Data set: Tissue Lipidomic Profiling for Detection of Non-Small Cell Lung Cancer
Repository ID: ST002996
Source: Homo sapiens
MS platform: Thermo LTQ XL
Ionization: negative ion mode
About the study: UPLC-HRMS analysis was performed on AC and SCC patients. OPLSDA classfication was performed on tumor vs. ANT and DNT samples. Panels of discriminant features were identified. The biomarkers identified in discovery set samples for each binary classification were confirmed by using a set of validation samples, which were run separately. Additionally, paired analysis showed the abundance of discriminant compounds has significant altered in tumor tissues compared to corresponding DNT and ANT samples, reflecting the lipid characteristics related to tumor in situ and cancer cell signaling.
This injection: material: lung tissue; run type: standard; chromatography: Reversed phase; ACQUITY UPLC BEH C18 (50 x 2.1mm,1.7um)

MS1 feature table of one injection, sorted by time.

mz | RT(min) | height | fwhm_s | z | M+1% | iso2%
353.9551 | 11.50 | 2.7e4 | 22 | - | - | -
357.9531 | 11.50 | 2.6e4 | 36 | - | - | -
134.0236 | 11.50 | 2.5e4 | 22 | - | - | -
396.8915 | 11.50 | 2.1e4 | 7 | - | - | -
148.0143 | 11.50 | 2.1e4 | 16 | - | - | -
135.0302 | 11.50 | 1.9e4 | 16 | - | - | -
124.0393 | 11.52 | 3.2e4 | 116 | - | - | -
528.0857 | 11.52 | 3.0e4 | 8 | - | - | -
302.8201 | 11.52 | 2.8e4 | 12 | - | - | -
158.0716 | 11.52 | 2.1e4 | 14 | - | - | -
201.1128 | 11.52 | 2.0e4 | 15 | - | - | -
295.9661 | 11.52 | 1.9e4 | 8 | - | - | -
258.9518 | 11.54 | 2.4e4 | 13 | - | - | -
265.0547 | 11.56 | 5.5e4 | 44 | - | - | -
294.1796 | 11.56 | 4.6e4 | 64 | - | - | -
162.0665 | 11.56 | 3.9e4 | 172 | - | - | -
193.0294 | 11.56 | 3.2e4 | 22 | - | - | -
360.9546 | 11.56 | 3.1e4 | 25 | - | - | -
202.0618 | 11.56 | 2.9e4 | 16 | - | - | -
160.0144 | 11.56 | 2.8e4 | 96 | - | - | -
728.5336 | 11.56 | 2.8e4 | 28 | - | - | -
102.9555 | 11.56 | 2.4e4 | 27 | - | - | -
195.0503 | 11.56 | 1.8e4 | 12 | - | - | -
295.0823 | 11.58 | 3.7e4 | 20 | - | - | -
187.0255 | 11.58 | 2.8e4 | 8 | - | - | -
387.0103 | 11.58 | 2.4e4 | 13 | - | - | -
125.0345 | 11.58 | 2.4e4 | 9 | - | - | -
226.0733 | 11.58 | 2.1e4 | 6 | - | - | -
257.9546 | 11.58 | 1.9e4 | 9 | - | - | -
534.9234 | 11.59 | 2.7e4 | 9 | - | - | -
186.8875 | 11.59 | 2.5e4 | 24 | - | - | -
518.9900 | 11.59 | 2.4e4 | 8 | - | - | -
176.0346 | 11.59 | 2.3e4 | 13 | - | - | -
252.0388 | 11.59 | 2.0e4 | 18 | - | - | -
112.9513 | 11.61 | 3.5e4 | 80 | - | - | -
116.9273 | 11.61 | 3.4e4 | 89 | - | - | -
366.9405 | 11.61 | 3.1e4 | 66 | - | - | -
308.0406 | 11.61 | 2.7e4 | 19 | - | - | -
135.0441 | 11.61 | 2.6e4 | 36 | - | - | -
707.1847 | 11.61 | 2.6e4 | 13 | - | - | -
221.8003 | 11.61 | 2.6e4 | 19 | - | - | -
181.0044 | 11.61 | 2.4e4 | 13 | - | - | -
173.0349 | 11.61 | 2.3e4 | 9 | - | - | -
409.0850 | 11.61 | 1.9e4 | 11 | - | - | -
368.8900 | 11.61 | 1.8e4 | 8 | - | - | -
285.9674 | 11.63 | 3.7e4 | 82 | - | - | -
236.1054 | 11.63 | 3.4e4 | 21 | - | - | -
331.0667 | 11.63 | 2.2e4 | 15 | - | - | -
328.8648 | 11.63 | 2.2e4 | 11 | - | - | -
286.9699 | 11.63 | 1.9e4 | 8 | - | - | -
195.0301 | 11.63 | 1.8e4 | 11 | - | - | -
164.0345 | 11.65 | 3.6e4 | 88 | - | - | -
524.0931 | 11.65 | 3.1e4 | 9 | - | - | -
168.9887 | 11.65 | 2.6e4 | 7 | - | - | -
166.0139 | 11.65 | 2.3e4 | 27 | - | - | -
515.0580 | 11.65 | 2.3e4 | 16 | - | - | -
222.0419 | 11.65 | 2.2e4 | 7 | - | - | -
136.9983 | 11.65 | 2.2e4 | 7 | - | - | -
125.0233 | 11.67 | 2.5e4 | 13 | - | - | -
201.9403 | 11.67 | 2.4e4 | 13 | - | - | -
221.0822 | 11.67 | 2.2e4 | 16 | - | - | -
514.8937 | 11.67 | 2.0e4 | 11 | - | - | -
369.1215 | 11.69 | 3.9e4 | 32 | - | - | -
591.0775 | 11.69 | 3.2e4 | 69 | - | - | -
279.0101 | 11.71 | 3.5e4 | 28 | - | - | -
136.0142 | 11.71 | 3.5e4 | 28 | - | - | -
193.0293 | 11.71 | 2.7e4 | 9 | - | - | -
415.9254 | 11.71 | 2.2e4 | 20 | - | - | -
161.8848 | 11.71 | 1.9e4 | 24 | - | - | -
292.0555 | 11.73 | 3.9e4 | 115 | - | - | -
164.8947 | 11.73 | 3.4e4 | 53 | - | - | -
184.8891 | 11.73 | 3.1e4 | 28 | - | - | -
211.8824 | 11.73 | 2.8e4 | 64 | - | - | -
290.0398 | 11.73 | 2.5e4 | 39 | - | - | -
337.2061 | 11.73 | 1.9e4 | 12 | - | - | -
140.0343 | 11.75 | 3.4e4 | 64 | - | - | -
187.8882 | 11.75 | 3.0e4 | 53 | - | - | -
198.0667 | 11.75 | 3.0e4 | 14 | - | - | -
215.0571 | 11.75 | 3.0e4 | 51 | - | - | -
280.9897 | 11.75 | 2.9e4 | 35 | - | - | -
226.9659 | 11.77 | 2.9e4 | 40 | - | - | -
253.0930 | 11.77 | 2.7e4 | 20 | - | - | -
103.0388 | 11.77 | 2.4e4 | 63 | - | - | -
143.0704 | 11.77 | 2.3e4 | 19 | - | - | -
333.9386 | 11.77 | 2.3e4 | 6 | - | - | -
517.0737 | 11.77 | 2.2e4 | 16 | - | - | -
224.9991 | 11.79 | 3.5e4 | 28 | - | - | -
208.0624 | 11.79 | 2.9e4 | 31 | - | - | -
134.9869 | 11.81 | 3.2e4 | 162 | - | - | -
524.0934 | 11.81 | 2.7e4 | 47 | - | - | -
223.0455 | 11.81 | 2.6e4 | 12 | - | - | -
387.0108 | 11.81 | 2.2e4 | 16 | - | - | -
289.0127 | 11.83 | 5.2e4 | 25 | - | - | -
309.1744 | 11.83 | 3.6e4 | 79 | - | - | -
199.8491 | 11.83 | 3.3e4 | 9 | - | - | -
179.9805 | 11.83 | 2.9e4 | 22 | - | - | -
178.0616 | 11.83 | 2.5e4 | 14 | - | - | -
186.1130 | 11.83 | 2.4e4 | 13 | - | - | -
724.9107 | 11.83 | 2.0e4 | 8 | - | - | -
187.0255 | 11.83 | 2.0e4 | 12 | - | - | -
184.0621 | 11.85 | 3.5e4 | 79 | - | - | -
471.9840 | 11.85 | 3.4e4 | 36 | - | - | -
204.0299 | 11.85 | 3.2e4 | 155 | - | - | -
262.9787 | 11.85 | 3.1e4 | 25 | - | - | -
153.0184 | 11.85 | 2.7e4 | 25 | - | - | -
165.0298 | 11.85 | 2.6e4 | 26 | - | - | -
179.0350 | 11.85 | 2.4e4 | 12 | - | - | -
313.0553 | 11.85 | 2.3e4 | 11 | - | - | -
112.9980 | 11.87 | 3.1e4 | 49 | - | - | -
250.9649 | 11.87 | 2.6e4 | 25 | - | - | -
189.0413 | 11.87 | 2.4e4 | 26 | - | - | -
440.8895 | 11.87 | 2.3e4 | 7 | - | - | -
181.0605 | 11.87 | 2.0e4 | 8 | - | - | -
273.0612 | 11.87 | 1.9e4 | 12 | - | - | -
306.9195 | 11.89 | 4.1e4 | 189 | - | - | -
113.0171 | 11.89 | 3.7e4 | 98 | - | - | -
102.9555 | 11.89 | 2.8e4 | 12 | - | - | -
342.1293 | 11.89 | 2.3e4 | 15 | - | - | -
331.0664 | 11.89 | 2.2e4 | 6 | - | - | -
220.0624 | 11.89 | 1.9e4 | 8 | - | - | -
135.9699 | 11.91 | 1.8e4 | 9 | - | - | -
173.0349 | 11.93 | 3.1e4 | 16 | - | - | -
196.0511 | 11.93 | 2.9e4 | 31 | - | - | -
439.0770 | 11.93 | 2.9e4 | 32 | - | - | -
707.1840 | 11.93 | 2.7e4 | 12 | - | - | -
514.8940 | 11.93 | 2.3e4 | 12 | - | - | -
302.8201 | 11.93 | 2.0e4 | 12 | - | - | -
145.0507 | 11.95 | 5.9e4 | 29 | - | - | -
305.0509 | 11.95 | 2.0e4 | 9 | - | - | -
190.9980 | 11.95 | 1.7e4 | 7 | - | - | -
483.0977 | 11.95 | 1.7e4 | 12 | - | - | -
615.1343 | 11.97 | 4.5e4 | 25 | - | - | -
178.9931 | 11.97 | 2.7e4 | 35 | - | - | -
250.0448 | 11.99 | 4.3e4 | 82 | - | - | -
323.0601 | 11.99 | 3.2e4 | 20 | - | - | -
192.8899 | 11.99 | 2.7e4 | 13 | - | - | -
340.2038 | 11.99 | 2.2e4 | 5 | - | - | -
145.0860 | 11.99 | 2.1e4 | 19 | - | - | -
181.0040 | 11.99 | 2.0e4 | 13 | - | - | -
372.9024 | 11.99 | 1.9e4 | 8 | - | - | -
163.0506 | 12.01 | 3.5e4 | 82 | - | - | -
125.8989 | 12.01 | 3.0e4 | 60 | - | - | -
700.9095 | 12.01 | 2.6e4 | 15 | - | - | -
307.0671 | 12.01 | 2.0e4 | 7 | - | - | -
131.0351 | 12.03 | 4.0e4 | 9 | - | - | -
111.0188 | 12.03 | 3.6e4 | 62 | - | - | -
213.0777 | 12.03 | 3.6e4 | 66 | - | - | -
345.0620 | 12.03 | 3.5e4 | 54 | - | - | -
148.0143 | 12.03 | 2.6e4 | 11 | - | - | -
134.8936 | 12.03 | 2.5e4 | 35 | - | - | -
224.0574 | 12.03 | 2.4e4 | 22 | - | - | -
130.9915 | 12.03 | 2.0e4 | 9 | - | - | -
295.0824 | 12.05 | 3.9e4 | 19 | - | - | -
170.0716 | 12.05 | 3.3e4 | 7 | - | - | -
228.0805 | 12.05 | 3.2e4 | 25 | - | - | -
171.1020 | 12.05 | 3.2e4 | 9 | - | - | -
185.0816 | 12.05 | 3.1e4 | 121 | - | - | -
134.0236 | 12.05 | 3.0e4 | 9 | - | - | -
135.0302 | 12.05 | 2.9e4 | 8 | - | - | -
271.9574 | 12.05 | 2.8e4 | 7 | - | - | -
505.0995 | 12.07 | 2.7e4 | 21 | - | - | -
212.0462 | 12.07 | 2.7e4 | 48 | - | - | -
198.0667 | 12.07 | 2.4e4 | 22 | - | - | -
232.9145 | 12.07 | 2.3e4 | 12 | - | - | -
112.9521 | 12.09 | 3.2e4 | 34 | - | - | -
225.0615 | 12.09 | 2.9e4 | 40 | - | - | -
205.9185 | 12.09 | 2.9e4 | 21 | - | - | -
518.9897 | 12.09 | 2.8e4 | 26 | - | - | -
198.9413 | 12.09 | 2.5e4 | 11 | - | - | -
100.9323 | 12.09 | 2.3e4 | 28 | - | - | -
130.0499 | 12.09 | 2.2e4 | 9 | - | - | -
415.1100 | 12.09 | 2.1e4 | 20 | - | - | -
346.9972 | 12.09 | 2.0e4 | 9 | - | - | -
347.9382 | 12.09 | 1.8e4 | 12 | - | - | -
452.9238 | 12.09 | 1.8e4 | 8 | - | - | -
683.1221 | 12.09 | 1.7e4 | 8 | - | - | -
437.0419 | 12.10 | 2.1e4 | 15 | - | - | -
144.0657 | 12.10 | 1.9e4 | 15 | - | - | -
607.0429 | 12.12 | 3.0e4 | 9 | - | - | -
210.0781 | 12.12 | 2.4e4 | 33 | - | - | -
210.0416 | 12.12 | 2.4e4 | 7 | - | - | -
606.1031 | 12.12 | 1.8e4 | 6 | - | - | -
353.2008 | 12.12 | 1.8e4 | 9 | - | - | -
124.9981 | 12.14 | 3.4e4 | 59 | - | - | -
134.0461 | 12.14 | 2.9e4 | 20 | - | - | -
297.0103 | 12.14 | 2.8e4 | 45 | - | - | -
234.1581 | 12.14 | 2.7e4 | 20 | - | - | -
142.0500 | 12.14 | 2.3e4 | 14 | - | - | -
185.0350 | 12.14 | 2.0e4 | 9 | - | - | -
548.1503 | 12.16 | 3.8e4 | 68 | - | - | -
455.0621 | 12.16 | 3.7e4 | 60 | - | - | -
396.1130 | 12.16 | 2.5e4 | 15 | - | - | -
125.0233 | 12.16 | 2.3e4 | 15 | - | - | -
169.0863 | 12.16 | 2.3e4 | 51 | - | - | -
331.9729 | 12.18 | 2.9e4 | 62 | - | - | -
545.0708 | 12.18 | 2.4e4 | 7 | - | - | -
368.8900 | 12.18 | 2.3e4 | 6 | - | - | -
222.0781 | 12.18 | 1.9e4 | 12 | - | - | -
127.0026 | 12.20 | 3.2e4 | 104 | - | - | -
226.0370 | 12.20 | 2.3e4 | 20 | - | - | -
